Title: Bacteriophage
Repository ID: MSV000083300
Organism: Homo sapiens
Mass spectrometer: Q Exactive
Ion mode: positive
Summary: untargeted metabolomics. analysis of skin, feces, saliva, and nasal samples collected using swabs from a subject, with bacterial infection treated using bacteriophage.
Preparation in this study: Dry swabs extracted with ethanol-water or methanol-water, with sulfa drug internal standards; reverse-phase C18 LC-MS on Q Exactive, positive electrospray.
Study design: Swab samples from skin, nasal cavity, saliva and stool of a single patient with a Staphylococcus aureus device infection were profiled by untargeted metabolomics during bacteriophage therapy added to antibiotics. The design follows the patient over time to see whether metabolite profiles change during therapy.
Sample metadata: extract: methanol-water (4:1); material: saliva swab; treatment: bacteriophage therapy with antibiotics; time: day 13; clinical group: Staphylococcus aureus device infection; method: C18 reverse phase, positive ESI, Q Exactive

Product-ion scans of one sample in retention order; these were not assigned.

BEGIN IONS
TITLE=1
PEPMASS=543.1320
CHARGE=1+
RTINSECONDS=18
51.0614 24
81.0796 30
100.9556 28
112.8956 93
114.8931 59
139.9144 38
180.9048 38
196.8782 150
198.8775 35
212.8527 400
214.8515 35
321.0522 29
332.8085 36
352.7550 72
370.7655 61
381.0788 73
381.7090 41
461.2279 35
472.2211 29
485.3004 45
514.7340 32
521.3347 27
543.1324 999
END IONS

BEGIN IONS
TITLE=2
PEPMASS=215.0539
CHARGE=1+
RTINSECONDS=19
70.0656 39
72.0812 51
83.0218 34
84.9599 28
96.9280 56
114.8930 63
116.0707 25
136.9309 104
154.9417 336
155.0427 114
156.9751 41
171.9683 67
172.9523 999
173.0419 58
174.9860 30
189.9794 26
190.9629 438
195.9684 28
196.9638 48
200.9948 25
END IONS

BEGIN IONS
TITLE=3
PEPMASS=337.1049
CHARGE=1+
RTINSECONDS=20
70.0655 64
98.9756 47
112.8958 70
114.8925 39
156.8850 104
156.9804 48
158.0913 40
172.9526 70
174.8966 89
174.9917 298
180.9039 136
193.0020 332
196.8781 197
201.9336 72
217.0020 351
217.0203 182
218.8609 59
235.0115 84
235.0320 51
236.8702 53
238.9819 50
239.9192 51
247.0118 59
337.1053 999
END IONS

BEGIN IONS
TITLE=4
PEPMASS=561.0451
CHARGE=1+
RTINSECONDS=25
70.9508 57
112.0569 57
134.9007 51
198.9850 368
216.9967 112
283.0069 331
289.3588 64
301.0161 154
316.9942 76
343.0283 999
463.0662 184
503.0005 64
END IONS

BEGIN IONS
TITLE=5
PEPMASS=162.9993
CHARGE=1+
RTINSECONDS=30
58.9954 40
59.9907 28
62.9904 261
78.9673 104
83.0243 26
85.0286 49
87.0443 21
91.0545 31
95.0492 28
99.0012 221
101.0169 117
105.0120 54
105.0336 999
107.0491 36
107.0855 24
116.0040 57
117.0118 209
117.0699 35
121.0650 43
121.9729 85
131.0492 22
135.0441 35
135.0805 92
147.9760 494
162.9996 484
END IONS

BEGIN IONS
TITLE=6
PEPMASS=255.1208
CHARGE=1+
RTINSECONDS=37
69.0339 34
71.0129 30
95.0488 29
97.0650 38
99.0443 31
125.0601 43
131.0855 33
137.0594 58
149.0592 60
165.0889 32
167.0700 39
172.9525 68
177.0547 59
177.0909 42
193.0832 34
195.1004 39
209.0451 42
215.0169 63
219.0645 39
237.0744 87
237.1098 37
255.1208 999
END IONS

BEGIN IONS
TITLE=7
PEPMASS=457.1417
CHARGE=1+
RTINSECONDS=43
125.0963 23
143.1069 32
154.9422 24
172.9523 63
199.0642 162
217.0747 164
245.0677 24
279.0301 165
297.0369 999
315.0430 394
END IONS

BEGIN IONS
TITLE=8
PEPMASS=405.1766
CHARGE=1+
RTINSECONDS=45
84.9601 25
102.9667 21
167.0703 22
199.0641 300
217.0750 590
227.0587 180
235.0846 60
240.0915 22
245.0698 999
263.0806 119
302.1571 155
323.1523 40
341.1628 78
343.1390 26
345.1632 310
359.1745 80
END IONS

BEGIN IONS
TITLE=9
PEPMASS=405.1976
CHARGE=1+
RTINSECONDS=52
55.0401 34
69.9069 37
111.0422 44
199.0639 97
200.1371 38
217.0747 114
245.0708 236
302.1585 434
328.1362 56
345.1634 999
377.1357 42
405.1957 435
END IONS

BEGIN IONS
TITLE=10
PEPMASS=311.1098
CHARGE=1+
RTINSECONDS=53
70.0656 131
89.0742 75
136.9223 58
199.9086 58
223.0939 98
228.0207 73
311.1121 999
END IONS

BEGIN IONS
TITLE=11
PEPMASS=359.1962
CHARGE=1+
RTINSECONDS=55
70.0657 67
82.0653 129
84.0810 381
95.0730 150
96.0808 334
97.0885 96
108.0807 83
110.0965 157
112.1123 211
120.0808 240
121.9798 61
122.0965 109
169.0498 206
177.1398 73
188.1305 90
189.1389 999
190.1467 246
191.1547 623
199.0647 82
217.0752 76
230.0814 145
238.2683 70
258.1138 130
327.1711 894
341.1888 146
END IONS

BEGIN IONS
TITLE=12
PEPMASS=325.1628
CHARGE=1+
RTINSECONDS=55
70.0655 202
172.9531 59
181.0492 66
265.1123 229
276.2513 63
282.1795 71
325.1619 999
END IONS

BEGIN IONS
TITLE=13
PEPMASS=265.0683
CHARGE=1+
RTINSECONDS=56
53.9796 40
70.0653 55
92.1227 46
123.0424 52
156.8109 63
159.9823 51
165.0640 65
173.0598 86
184.8085 47
198.8353 46
205.0839 85
241.0301 53
265.0687 999
END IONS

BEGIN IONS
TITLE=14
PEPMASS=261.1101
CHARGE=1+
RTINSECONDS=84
61.0398 41
83.0856 47
84.1108 34
85.0398 95
95.0489 39
109.1012 46
123.0805 115
199.1117 117
215.0590 43
261.1089 999
END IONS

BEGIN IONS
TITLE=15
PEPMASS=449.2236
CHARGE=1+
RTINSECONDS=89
62.9833 31
74.0235 31
86.0964 284
88.9209 35
143.1182 40
155.0682 43
166.0534 267
171.0626 47
171.1140 35
183.0337 33
191.2318 38
256.1639 52
346.1834 506
372.1599 49
389.1899 999
449.2213 529
END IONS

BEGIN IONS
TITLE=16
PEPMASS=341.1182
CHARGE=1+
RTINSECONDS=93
50.0176 42
156.1982 43
181.0495 46
195.0984 90
227.0925 45
281.1406 47
323.1478 83
341.1185 999
END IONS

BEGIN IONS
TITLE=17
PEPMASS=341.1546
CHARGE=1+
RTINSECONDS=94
93.9741 37
95.9597 37
97.0399 38
101.9418 34
102.9781 40
146.8552 36
155.0698 43
195.0982 51
209.1047 40
281.1401 68
323.1452 101
341.1595 999
END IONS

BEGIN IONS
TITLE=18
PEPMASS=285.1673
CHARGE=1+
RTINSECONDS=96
100.8902 6
137.0595 8
161.0599 34
167.0706 9
181.0866 7
193.0646 10
195.0761 7
199.0987 7
211.0957 10
221.0599 31
225.0714 7
225.0918 82
225.1123 8
239.0584 8
244.9744 7
253.0862 178
254.0932 10
267.1223 10
267.1570 108
285.1672 999
END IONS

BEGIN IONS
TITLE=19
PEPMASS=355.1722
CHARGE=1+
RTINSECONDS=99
51.9542 39
78.0443 49
134.9823 49
161.0835 48
215.0593 156
242.0194 56
295.1179 75
295.1514 55
313.0355 64
355.1733 999
END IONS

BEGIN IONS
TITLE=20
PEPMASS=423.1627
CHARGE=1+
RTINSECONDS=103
123.0441 80
139.0392 117
147.0442 94
162.9569 53
260.8638 54
363.1410 102
393.7776 64
423.1617 999
END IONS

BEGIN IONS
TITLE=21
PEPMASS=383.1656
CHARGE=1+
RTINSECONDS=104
52.9704 45
53.0604 49
88.0673 55
165.0557 64
308.0549 57
323.1543 108
383.1694 999
END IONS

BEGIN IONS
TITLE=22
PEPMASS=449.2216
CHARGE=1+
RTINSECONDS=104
98.0375 20
127.0371 33
144.9752 23
155.0678 25
171.0627 37
346.1840 460
372.1617 47
389.1894 999
449.2223 525
END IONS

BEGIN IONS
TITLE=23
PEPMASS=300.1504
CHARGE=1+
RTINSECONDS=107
70.0232 63
123.9509 65
179.9783 66
240.1302 115
300.1505 999
END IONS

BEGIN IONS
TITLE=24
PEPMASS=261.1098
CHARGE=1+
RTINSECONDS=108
90.8618 50
231.2647 49
261.1082 999
END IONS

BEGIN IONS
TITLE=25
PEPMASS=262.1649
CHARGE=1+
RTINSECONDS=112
66.0161 39
103.0390 999
203.1273 138
221.0788 114
END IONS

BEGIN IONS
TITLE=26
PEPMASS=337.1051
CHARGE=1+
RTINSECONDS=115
65.9375 242
123.0439 468
201.0905 474
234.1100 317
277.0689 401
277.1111 958
318.7348 307
319.1174 999
END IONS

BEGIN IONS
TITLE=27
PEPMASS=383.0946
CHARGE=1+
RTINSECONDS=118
167.0703 129
169.0501 137
206.0527 88
281.3155 92
323.1550 442
325.1277 124
365.1586 248
379.1170 110
383.0930 999
END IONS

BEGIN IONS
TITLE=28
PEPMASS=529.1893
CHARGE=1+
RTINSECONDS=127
51.0559 36
57.0276 36
58.0429 39
70.0655 86
149.8514 47
161.8173 46
203.1381 51
234.0862 128
270.1357 57
277.7683 47
317.0837 328
529.1899 999
END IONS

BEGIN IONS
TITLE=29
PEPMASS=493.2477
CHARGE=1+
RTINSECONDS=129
111.0417 35
127.0369 27
155.0681 23
171.0627 23
199.0941 36
287.1470 26
390.2099 449
416.1883 52
433.2158 999
493.2481 537
END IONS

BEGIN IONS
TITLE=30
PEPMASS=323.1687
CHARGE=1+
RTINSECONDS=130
72.9837 9
83.0218 114
95.0491 10
97.0649 8
121.0651 10
137.0602 10
141.0544 8
150.8548 7
153.0903 8
170.0590 10
220.1301 20
223.0937 11
229.0737 12
243.0548 12
261.1477 10
263.1371 354
265.1049 25
305.1371 94
323.1703 999
END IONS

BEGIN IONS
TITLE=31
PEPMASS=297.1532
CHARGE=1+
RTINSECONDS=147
79.0545 26
83.0218 86
97.0649 20
109.0375 24
109.0648 20
111.0803 31
123.0423 24
125.0963 17
153.0909 21
194.1152 572
207.0995 23
237.1212 845
279.1211 25
279.1561 27
297.1538 999
END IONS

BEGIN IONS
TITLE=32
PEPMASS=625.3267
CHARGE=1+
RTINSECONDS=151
51.0109 31
70.0655 174
86.0966 44
199.0938 67
224.8407 44
353.3985 46
522.2866 244
548.2636 67
565.2952 999
625.3273 626
END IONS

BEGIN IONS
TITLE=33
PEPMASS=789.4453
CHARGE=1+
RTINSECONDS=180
53.9202 45
70.0656 58
79.0542 128
81.0338 142
81.0703 71
83.0493 102
95.0492 127
105.0699 59
107.0489 77
131.0854 139
133.1005 70
297.1081 67
301.8823 64
391.7841 65
446.4493 69
789.4485 999
END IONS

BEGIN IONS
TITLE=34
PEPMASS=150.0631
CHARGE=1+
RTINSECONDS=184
96.0523 20
105.0334 249
106.0366 845
150.0628 999
END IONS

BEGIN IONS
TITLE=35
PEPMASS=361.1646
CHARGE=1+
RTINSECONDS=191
93.0701 126
95.0858 87
99.0440 93
107.0492 181
107.0856 96
109.0650 112
121.0648 193
129.0697 150
131.0857 101
135.0799 122
137.0598 133
149.0966 110
151.0756 241
153.0545 162
157.0651 176
161.0600 235
161.0961 170
163.0756 205
165.0916 149
167.0704 737
175.0755 99
177.0911 151
181.0505 142
181.0861 999
189.0912 764
207.1019 106
225.0910 119
253.0858 103
257.1172 136
283.0967 101
283.1333 95
285.1122 286
315.1238 121
317.1388 148
343.1579 113
361.1624 736
END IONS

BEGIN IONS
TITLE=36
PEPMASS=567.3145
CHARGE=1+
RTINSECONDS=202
79.0545 113
81.0338 128
83.0494 132
95.0492 106
99.0444 80
105.0699 85
107.0858 114
109.0648 111
114.0544 73
121.0647 79
123.0803 90
125.0968 113
133.1015 95
137.0583 88
149.0598 95
153.0544 105
159.0815 76
163.0737 97
165.0901 102
167.0697 210
177.0558 75
181.0496 135
184.0737 185
209.1177 75
223.0945 100
251.1264 120
309.1331 84
309.1669 91
323.1462 82
335.1832 107
342.9561 74
365.1952 106
407.2047 85
409.2233 88
507.2929 94
567.3104 999
END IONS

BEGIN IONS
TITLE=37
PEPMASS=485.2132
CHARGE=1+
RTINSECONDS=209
67.0547 63
69.0342 80
71.0495 114
81.0702 120
83.0496 77
89.0598 102
93.0699 71
95.0491 112
97.0649 165
99.0439 149
105.0698 106
107.0854 110
109.0649 152
109.1012 117
111.0805 166
119.0862 70
121.1005 98
123.0427 101
123.0805 138
125.0961 147
127.0758 119
135.0805 90
135.1165 79
137.0587 83
137.0968 75
149.0958 82
153.0907 70
163.0737 67
163.1121 115
175.1130 73
195.1008 65
245.0682 94
262.8699 70
425.2155 96
467.2184 73
485.2152 999
END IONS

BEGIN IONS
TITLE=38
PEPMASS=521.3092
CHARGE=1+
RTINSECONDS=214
59.0497 452
71.0494 402
81.0701 543
83.0494 443
89.0599 660
93.0700 658
95.0493 673
95.0859 459
97.0648 525
99.0800 350
105.0697 589
107.0856 999
109.0648 482
109.1013 676
111.0805 564
119.0852 425
121.0647 411
123.0427 321
123.0808 485
125.0963 911
127.1119 785
135.0801 424
137.0963 636
143.1065 615
145.1011 430
147.1169 348
149.0963 543
151.0760 320
151.1122 424
163.0745 324
163.1116 743
165.1276 394
173.0957 362
191.1051 379
249.1463 336
405.1884 396
END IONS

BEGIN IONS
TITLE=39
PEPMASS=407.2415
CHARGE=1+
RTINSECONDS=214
71.0495 75
81.0701 60
93.0700 84
95.0493 65
95.0858 81
97.0649 61
99.0443 117
107.0860 84
109.0649 85
109.1011 67
111.0804 104
119.0855 73
121.0647 67
121.1013 68
123.0421 60
123.0804 108
125.0962 109
127.0753 83
127.1120 104
131.0856 64
133.1016 57
135.0806 93
137.0960 57
139.0755 59
145.1015 62
149.0582 76
149.0965 100
153.0911 87
163.1119 64
165.0897 108
223.0940 79
248.1649 110
251.1254 73
333.2034 71
389.1941 72
407.2429 999
END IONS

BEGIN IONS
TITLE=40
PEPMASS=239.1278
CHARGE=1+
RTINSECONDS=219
69.0339 118
81.0702 187
83.0493 109
85.0285 107
89.0596 205
93.0699 123
95.0493 207
95.0855 256
97.0650 123
99.0440 165
99.0806 163
105.0336 999
105.0699 141
107.0857 126
109.0649 276
109.1013 137
111.0805 175
119.0857 188
121.1011 89
123.0803 211
125.0961 151
133.1016 139
135.0806 115
137.0964 148
141.0911 132
151.0749 107
153.0911 573
163.0755 977
165.0907 88
175.1122 107
179.1069 150
193.1220 138
193.1591 154
221.1165 114
221.1530 274
239.1248 566
END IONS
